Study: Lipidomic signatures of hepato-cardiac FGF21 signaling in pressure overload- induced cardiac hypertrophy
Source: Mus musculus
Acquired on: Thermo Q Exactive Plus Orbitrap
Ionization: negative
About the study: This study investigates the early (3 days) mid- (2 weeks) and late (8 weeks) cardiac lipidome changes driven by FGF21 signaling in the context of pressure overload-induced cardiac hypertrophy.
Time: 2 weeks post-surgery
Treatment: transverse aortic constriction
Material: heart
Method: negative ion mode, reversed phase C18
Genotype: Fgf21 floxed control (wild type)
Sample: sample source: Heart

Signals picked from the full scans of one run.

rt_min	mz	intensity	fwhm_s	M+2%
1.78	223.0193	6.9e4	11	-
1.79	472.3646	1.5e5	8	-
1.79	206.9879	1.1e5	31	-
1.79	465.0181	9.1e4	12	-
1.79	671.2856	8.5e4	7	-
1.79	234.9996	8.4e4	25	-
1.79	497.0245	8.3e4	11	-
1.79	255.0061	7.6e4	15	-
1.79	289.0118	7.2e4	25	-
1.79	545.0255	7.2e4	14	-
1.79	652.3838	6.4e4	15	-
1.80	682.3399	3.3e5	7	-
1.80	508.3315	2.1e5	5	-
1.80	636.3500	1.5e5	9	-
1.80	698.3203	1.3e5	9	-
1.80	291.0074	1.2e5	25	-
1.80	212.9972	1.0e5	5	-
1.80	214.9930	9.1e4	12	-
1.80	257.0052	8.1e4	11	-
1.80	271.0012	8.0e4	5	-
1.80	367.0205	7.2e4	11	-
1.80	190.9927	7.1e4	11	-
1.80	421.0120	7.1e4	29	-
1.80	551.0337	6.9e4	13	-
1.80	182.9863	6.7e4	23	-
1.80	427.0212	6.6e4	11	-
1.80	227.0127	6.4e4	7	-
1.81	341.8578	3.2e5	12	-
1.81	558.3336	1.6e5	9	-
1.81	283.2645	1.4e5	8	-
1.81	152.9956	1.2e5	8	-
1.81	229.0089	1.2e5	7	-
1.81	415.0214	1.1e5	11	-
1.81	321.0183	7.8e4	25	-
1.81	365.0247	7.7e4	24	-
1.81	403.0211	7.6e4	7	-
1.81	547.0214	6.8e4	11	-
1.81	298.9963	6.8e4	41	-
1.81	367.0041	6.7e4	27	-
1.81	327.0078	6.6e4	13	-
1.82	314.8609	1.2e5	11	-
1.82	392.8384	1.0e5	13	-
1.82	180.9883	9.9e4	10	-
1.82	245.0039	7.4e4	5	-
1.82	248.9991	6.7e4	15	-
1.82	501.0362	6.7e4	24	-
1.82	305.0032	6.6e4	11	-
1.83	469.0295	8.2e4	24	-
1.83	183.0064	6.7e4	25	-
1.84	332.8273	1.4e5	13	-
1.84	358.8484	7.6e4	17	-
1.84	381.0197	6.7e4	23	-
1.84	171.0063	6.5e4	12	-
1.85	301.9559	1.1e5	6	-
1.85	433.0120	8.1e4	22	-
1.85	234.9832	6.9e4	32	-
1.86	594.3783	3.6e5	8	-
1.86	1003.6746	9.9e4	4	-
1.86	467.0338	8.7e4	19	-
1.87	520.3858	1.6e5	7	-
1.87	564.3313	9.6e4	9	-
1.89	456.1615	2.5e5	6	-
1.89	401.8812	2.3e5	7	-
1.89	570.1389	8.0e4	6	-
1.89	245.0041	7.0e4	7	-
1.90	629.2384	8.4e4	7	-
1.90	183.8550	6.9e4	17	-
1.91	327.2337	1.8e5	6	-
1.92	219.8322	1.1e5	7	-
1.92	417.8764	6.7e4	6	-
1.92	212.9971	6.5e4	6	-
1.92	283.7817	6.3e4	7	-
1.93	197.8558	1.0e5	7	-
1.93	242.9056	8.9e4	12	-
1.93	472.1562	8.8e4	6	-
1.93	456.8331	8.6e4	46	-
1.93	327.1275	8.0e4	4	-
1.93	277.8748	6.4e4	7	-
1.94	402.8815	8.1e4	7	-
1.99	341.0043	1.1e5	10	-
1.99	533.0425	6.3e4	23	-
2.00	259.0010	1.5e5	11	-
2.00	226.9944	1.2e5	26	-
2.00	186.9978	1.0e5	10	-
2.00	162.9976	9.9e4	10	-
2.00	401.0057	8.4e4	25	-
2.00	333.0186	8.4e4	9	-
2.00	230.9881	6.8e4	9	-
2.00	219.0044	6.6e4	9	-
2.01	160.9726	1.9e5	10	-
2.01	273.0170	1.1e5	9	-
2.01	405.0172	9.1e4	9	-
2.01	423.0082	7.5e4	10	-
2.01	437.0234	7.2e4	26	-
2.01	417.0172	7.2e4	15	-
2.02	486.1931	2.7e5	7	-
2.02	667.5331	1.6e5	7	-
2.02	429.1954	1.4e5	7	-
2.02	355.0203	1.1e5	11	-
2.02	323.0138	1.1e5	12	-
2.02	337.0299	9.0e4	10	-
2.02	447.0277	8.3e4	11	-
2.02	245.0040	7.1e4	3	-
2.03	481.0130	6.5e4	25	-
2.04	561.0370	6.7e4	10	-
2.04	391.0021	6.3e4	10	-
2.05	412.1928	1.0e5	7	-
2.05	383.0155	9.6e4	10	-
2.05	473.2829	6.7e4	6	-
2.06	373.0110	1.0e5	10	-
2.06	387.0268	9.2e4	8	-
2.06	335.0141	7.4e4	11	-
2.06	307.0025	6.9e4	9	-
2.06	579.0280	6.8e4	9	-
2.06	503.1555	6.8e4	7	-
2.07	212.9973	1.1e5	11	-
2.07	197.0022	7.9e4	24	-
2.07	369.0360	7.1e4	9	-
2.07	267.0064	7.1e4	27	-
2.07	192.9884	7.0e4	24	-
2.07	611.0340	7.0e4	10	-
2.07	451.0392	6.4e4	9	-
2.08	403.1587	2.4e5	7	-
2.08	351.0090	1.0e5	25	-
2.08	543.0465	6.4e4	10	-
2.09	319.0026	9.6e4	14	-
2.09	432.1616	9.0e4	4	-
2.09	305.0232	7.3e4	10	-
2.16	222.8839	9.8e4	6	-
2.16	417.8765	8.1e4	44	-
2.18	554.3834	1.2e5	9	-
2.18	429.1744	1.0e5	6	-
2.18	300.7845	9.4e4	47	-
2.21	401.8813	1.4e5	49	-
2.21	229.8612	9.2e4	49	-
2.23	287.9039	1.4e5	48	-
2.23	408.1615	1.3e5	7	-
2.30	466.3308	7.3e4	7	-
2.32	215.8453	2.2e5	50	-
2.32	494.3259	7.9e4	8	-
2.55	396.2185	9.0e4	7	-
2.55	299.7767	6.8e4	45	-
2.58	197.8558	9.3e4	47	-
2.63	219.8323	1.1e5	46	-
2.63	198.8735	8.5e4	49	-
2.67	200.8510	2.0e5	50	-
2.69	622.4098	6.8e4	9	-
2.75	441.2037	2.2e5	7	-
2.76	234.8196	9.4e4	45	-
2.79	508.3412	6.4e4	10	-
2.86	384.1617	3.1e5	7	-
2.87	498.1390	7.4e4	5	-
2.88	212.9971	7.4e4	3	-
2.90	400.1564	8.8e4	6	-
2.91	245.0040	6.7e4	2	-
2.93	246.9998	1.2e5	19	-
2.93	419.0329	6.4e4	15	-
2.94	355.0203	1.4e5	12	-
2.94	291.0075	1.1e5	15	-
2.94	186.9978	9.6e4	13	-
2.94	368.9996	9.1e4	14	-
2.94	197.0023	8.8e4	14	-
2.94	212.9972	8.5e4	4	-
2.94	229.0089	8.1e4	15	-
2.94	465.0181	8.0e4	16	-
2.94	433.0121	7.9e4	15	-
2.94	511.0397	7.6e4	15	-
2.94	413.0060	7.6e4	13	-
2.94	230.9882	7.4e4	8	-
2.94	487.0205	7.4e4	16	-
2.94	447.0278	7.3e4	15	-
2.94	395.0151	7.0e4	12	-
2.94	431.0161	6.4e4	13	-
2.94	289.0119	6.3e4	17	-
2.95	273.0169	1.0e5	14	-
2.95	401.0056	7.6e4	14	-
2.95	501.0363	7.2e4	14	-
2.95	223.0194	7.1e4	14	-
2.95	545.0256	6.5e4	12	-
2.95	483.0088	6.3e4	14	-
2.97	199.8638	1.6e5	8	-
2.97	202.8582	1.1e5	8	-
2.97	305.0232	8.8e4	15	-
2.97	365.0247	7.6e4	14	-
2.97	240.8899	7.1e4	9	-
2.98	161.9124	1.8e5	8	-
2.98	515.2273	1.1e5	8	-
2.98	314.8609	1.1e5	8	-
2.98	437.0234	9.1e4	13	-
2.98	561.0369	7.5e4	11	-
2.99	340.8601	1.2e5	9	-
2.99	446.3315	1.1e5	4	-
2.99	297.1531	9.1e4	8	-
2.99	843.4898	8.7e4	4	-
2.99	489.7886	8.2e4	10	-
2.99	841.4902	8.0e4	3	-
2.99	497.0244	7.3e4	15	-
2.99	492.7817	7.1e4	11	-
2.99	367.0202	6.3e4	15	-
3.00	311.1691	3.0e5	6	-
